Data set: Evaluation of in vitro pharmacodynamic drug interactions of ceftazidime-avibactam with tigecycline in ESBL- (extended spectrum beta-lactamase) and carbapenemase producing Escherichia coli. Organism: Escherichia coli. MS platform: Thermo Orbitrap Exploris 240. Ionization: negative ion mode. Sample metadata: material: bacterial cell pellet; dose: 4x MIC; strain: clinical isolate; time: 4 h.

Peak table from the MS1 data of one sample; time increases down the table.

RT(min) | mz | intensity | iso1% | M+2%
6.13 | 89.0245 | 2.0e6 | - | -
6.13 | 80.9169 | 5.1e5 | - | -
6.14 | 169.8499 | 1.5e5 | - | -
6.14 | 226.7612 | 1.1e5 | - | -
6.14 | 167.8518 | 8.6e4 | - | -
6.15 | 260.7307 | 9.5e5 | 7 | 59
6.15 | 258.7331 | 8.2e5 | - | -
6.15 | 222.7650 | 6.2e5 | - | -
6.15 | 224.7631 | 4.1e5 | - | -
6.15 | 241.8024 | 4.1e5 | 7 | 81
6.15 | 239.8050 | 3.2e5 | - | -
6.15 | 256.7355 | 3.1e5 | - | -
6.15 | 220.7671 | 2.8e5 | - | -
6.15 | 264.7264 | 1.7e5 | - | -
6.15 | 245.7983 | 1.4e5 | - | -
6.15 | 304.6805 | 1.3e5 | - | -
6.15 | 165.8947 | 1.0e5 | - | -
6.15 | 285.7521 | 1.0e5 | - | -
6.15 | 287.7499 | 8.3e4 | - | -
6.16 | 214.7834 | 2.1e6 | 4 | 92
6.16 | 212.7860 | 1.1e6 | - | -
6.16 | 218.7785 | 6.5e5 | 9 | 41
6.16 | 302.6828 | 1.2e5 | - | -
6.16 | 306.6783 | 1.1e5 | - | -
6.16 | 163.8967 | 1.0e5 | - | -
6.16 | 179.0384 | 9.8e4 | - | -
6.17 | 61.0182 | 2.2e6 | - | -
6.17 | 78.9190 | 4.7e5 | - | -
6.17 | 73.0296 | 4.7e5 | - | -
6.18 | 178.8156 | 7.9e5 | - | -
6.18 | 180.8132 | 2.5e5 | - | -
6.18 | 333.8719 | 2.2e5 | - | -
6.18 | 335.8695 | 1.7e5 | - | -
6.18 | 331.8744 | 1.2e5 | - | -
6.18 | 337.8676 | 7.9e4 | - | -
6.20 | 176.8176 | 5.8e5 | - | -
6.20 | 601.1531 | 1.2e5 | 18 | 24
6.20 | 182.8108 | 7.8e4 | - | -
6.22 | 61.0181 | 2.0e6 | - | -
6.22 | 345.0806 | 3.0e5 | 13 | -
6.22 | 134.8949 | 1.2e5 | - | -
6.22 | 174.0022 | 8.5e4 | - | -
6.22 | 318.0612 | 7.5e4 | - | -
6.23 | 187.0422 | 8.8e5 | 6 | -
6.23 | 240.9699 | 2.1e5 | - | -
6.23 | 266.0712 | 1.5e5 | - | -
6.23 | 291.0990 | 9.8e4 | - | -
6.23 | 326.0802 | 8.5e4 | - | -
6.23 | 171.0278 | 8.2e4 | - | -
6.23 | 331.0334 | 7.9e4 | - | -
6.24 | 132.8680 | 5.5e5 | - | -
6.24 | 186.0458 | 2.1e5 | - | -
6.24 | 235.0453 | 8.5e4 | - | -
6.25 | 148.0440 | 1.8e6 | - | -
6.25 | 172.8323 | 4.2e5 | - | -
6.25 | 239.0354 | 3.3e5 | - | -
6.25 | 283.9078 | 1.6e5 | - | -
6.25 | 231.0363 | 1.3e5 | 15 | 19
6.25 | 399.0600 | 7.5e4 | - | -
6.26 | 289.9217 | 8.6e5 | 8 | -
6.26 | 153.0545 | 4.9e5 | - | -
6.26 | 356.1722 | 1.9e5 | 26 | -
6.27 | 236.0609 | 4.1e5 | - | -
6.27 | 331.1048 | 1.9e5 | - | -
6.27 | 281.9109 | 1.5e5 | - | -
6.27 | 347.0789 | 1.2e5 | - | -
6.27 | 105.0510 | 1.1e5 | - | -
6.27 | 407.0921 | 8.9e4 | - | -
6.27 | 89.0263 | 7.6e4 | - | -
6.28 | 287.9247 | 7.0e5 | - | -
6.28 | 156.0536 | 4.8e5 | - | -
6.28 | 153.0608 | 1.6e5 | - | -
6.28 | 312.0471 | 1.5e5 | - | -
6.28 | 296.0694 | 1.4e5 | 18 | -
6.28 | 212.0164 | 1.1e5 | - | -
6.28 | 155.0572 | 8.9e4 | - | -
6.28 | 285.9054 | 8.5e4 | - | -
6.28 | 150.0398 | 8.0e4 | - | -
6.29 | 132.8681 | 6.8e5 | - | -
6.29 | 73.0296 | 4.4e5 | - | -
6.29 | 134.8651 | 3.8e5 | - | -
6.29 | 291.9193 | 3.8e5 | - | -
6.29 | 176.8264 | 3.2e5 | - | -
6.29 | 252.0348 | 1.9e5 | - | -
6.29 | 293.9175 | 1.8e5 | - | -
6.29 | 149.0473 | 1.1e5 | - | -
6.29 | 162.9402 | 1.0e5 | - | -
6.29 | 244.9655 | 8.6e4 | - | -
6.29 | 346.0273 | 7.6e4 | - | -
6.30 | 218.1036 | 1.5e6 | 9 | 1
6.30 | 281.0993 | 5.5e5 | 8 | -
6.30 | 136.8634 | 1.8e5 | - | -
6.32 | 132.8681 | 6.0e5 | - | -
6.35 | 61.0182 | 2.0e6 | - | -
6.35 | 242.9667 | 1.2e5 | - | -
6.38 | 61.0182 | 2.1e6 | - | -
6.39 | 171.9472 | 9.2e4 | - | -
6.41 | 197.8524 | 1.5e6 | 6 | 25
6.41 | 156.9911 | 5.6e5 | - | -
6.41 | 132.8681 | 5.2e5 | - | -
6.41 | 136.8634 | 1.4e5 | - | -
6.42 | 195.8554 | 1.3e6 | - | -
6.43 | 61.0182 | 2.0e6 | - | -
6.44 | 170.0921 | 6.0e5 | - | -
6.45 | 174.8273 | 3.9e5 | - | -
6.45 | 171.8345 | 3.0e5 | - | -
6.45 | 173.0821 | 1.0e5 | - | -
6.47 | 61.0182 | 2.1e6 | - | -
6.47 | 141.0171 | 2.1e6 | - | -
6.47 | 73.0296 | 4.8e5 | - | -
6.48 | 176.8264 | 3.8e5 | - | -
6.48 | 175.8285 | 9.9e4 | - | -
6.49 | 201.8485 | 2.5e5 | - | -
6.50 | 73.0296 | 5.0e5 | - | -
6.50 | 171.8345 | 2.9e5 | - | -
6.52 | 61.0183 | 2.1e6 | - | -
6.52 | 328.0456 | 1.4e5 | 14 | -
6.54 | 61.0183 | 1.9e6 | - | -
6.54 | 187.1091 | 1.3e5 | 12 | -
6.55 | 61.0182 | 2.1e6 | - | -
6.55 | 156.9911 | 5.8e5 | - | -
6.56 | 160.0618 | 1.3e5 | 7 | -
6.56 | 117.0559 | 8.3e4 | - | -
6.57 | 89.0245 | 1.9e6 | - | -
6.58 | 132.8681 | 4.7e5 | - | -
6.59 | 170.0921 | 4.6e5 | - | -
6.59 | 173.8315 | 2.2e5 | - | -
6.59 | 217.1196 | 1.3e5 | 13 | -
6.60 | 190.8595 | 1.4e5 | - | -
6.61 | 179.0383 | 8.1e4 | - | -
6.64 | 61.0182 | 2.0e6 | - | -
6.65 | 65.0146 | 1.9e5 | - | -
6.68 | 121.0887 | 7.9e5 | - | -
6.70 | 179.0384 | 9.4e4 | - | -
6.72 | 73.0296 | 6.0e5 | - | -
6.72 | 136.8634 | 1.2e5 | - | -
6.73 | 141.0171 | 1.7e6 | - | -
6.73 | 116.0719 | 1.0e6 | - | -
6.76 | 288.1932 | 1.2e6 | 13 | -
6.76 | 264.1487 | 8.2e5 | 10 | 32
6.76 | 291.1677 | 6.9e5 | 11 | -
6.76 | 228.1720 | 1.4e5 | 15 | -
6.77 | 165.0196 | 3.7e5 | - | -
6.79 | 209.9493 | 8.0e5 | - | -
6.79 | 73.0296 | 6.6e5 | - | -
6.79 | 304.0976 | 1.2e5 | 14 | -
6.81 | 119.0352 | 1.2e5 | - | -
6.81 | 85.9997 | 7.8e4 | - | -
6.82 | 170.8335 | 1.7e6 | - | -
6.82 | 137.1048 | 5.8e5 | - | -
6.83 | 61.0182 | 2.1e6 | - | -
6.83 | 73.0296 | 7.4e5 | - | -
6.83 | 120.0853 | 3.7e5 | - | -
6.85 | 213.1247 | 5.7e5 | 13 | -
6.85 | 251.0596 | 9.6e4 | - | -
6.86 | 176.8263 | 1.2e5 | - | -
6.87 | 61.0182 | 2.0e6 | - | -
6.87 | 199.0727 | 8.0e4 | - | -
6.88 | 203.0918 | 2.8e5 | - | -
6.88 | 356.1722 | 1.9e5 | 18 | -
6.89 | 146.9662 | 1.8e6 | - | -
6.89 | 73.0296 | 7.1e5 | - | -
6.89 | 198.0750 | 1.4e5 | - | -
6.90 | 61.0181 | 2.0e6 | - | -
6.90 | 155.0020 | 2.9e5 | - | -
6.91 | 143.0351 | 5.7e5 | 9 | -
6.92 | 134.8948 | 8.5e5 | - | -
6.92 | 120.0853 | 4.7e5 | - | -
6.92 | 99.0453 | 1.7e5 | - | -
6.92 | 173.8314 | 9.0e4 | - | -
6.92 | 122.0856 | 8.5e4 | - | -
6.93 | 219.0657 | 1.2e5 | - | -
6.93 | 106.0412 | 7.4e4 | - | -
6.94 | 136.8919 | 2.6e5 | - | -
6.94 | 135.8950 | 9.3e4 | - | -
6.97 | 120.0853 | 4.0e5 | - | -
6.97 | 194.9061 | 1.7e5 | - | -
6.98 | 141.0171 | 1.4e6 | - | -
6.98 | 127.0015 | 1.6e5 | - | -
6.99 | 146.9661 | 1.6e6 | - | -
7.00 | 165.8376 | 2.7e5 | - | -
7.00 | 163.8406 | 2.5e5 | - | -
7.00 | 167.8370 | 1.7e5 | - | -
7.00 | 211.9468 | 1.3e5 | - | -
7.00 | 210.9501 | 1.2e5 | - | -
7.00 | 192.8565 | 1.1e5 | - | -
7.00 | 182.9303 | 8.3e4 | - | -
7.00 | 167.8346 | 8.0e4 | - | -
7.01 | 61.0182 | 2.0e6 | - | -
7.01 | 132.8680 | 4.6e5 | - | -
7.01 | 169.8340 | 1.3e5 | - | -
7.01 | 116.9287 | 1.1e5 | - | -
7.01 | 256.0441 | 9.3e4 | - | -
7.02 | 73.0296 | 7.5e5 | - | -
7.02 | 127.0766 | 2.7e5 | 8 | -
7.02 | 103.0402 | 1.2e5 | - | -
7.02 | 288.9091 | 9.3e4 | - | -
7.03 | 208.9348 | 4.6e5 | - | -
7.03 | 286.9122 | 2.7e5 | - | -
7.03 | 210.9318 | 1.8e5 | - | -
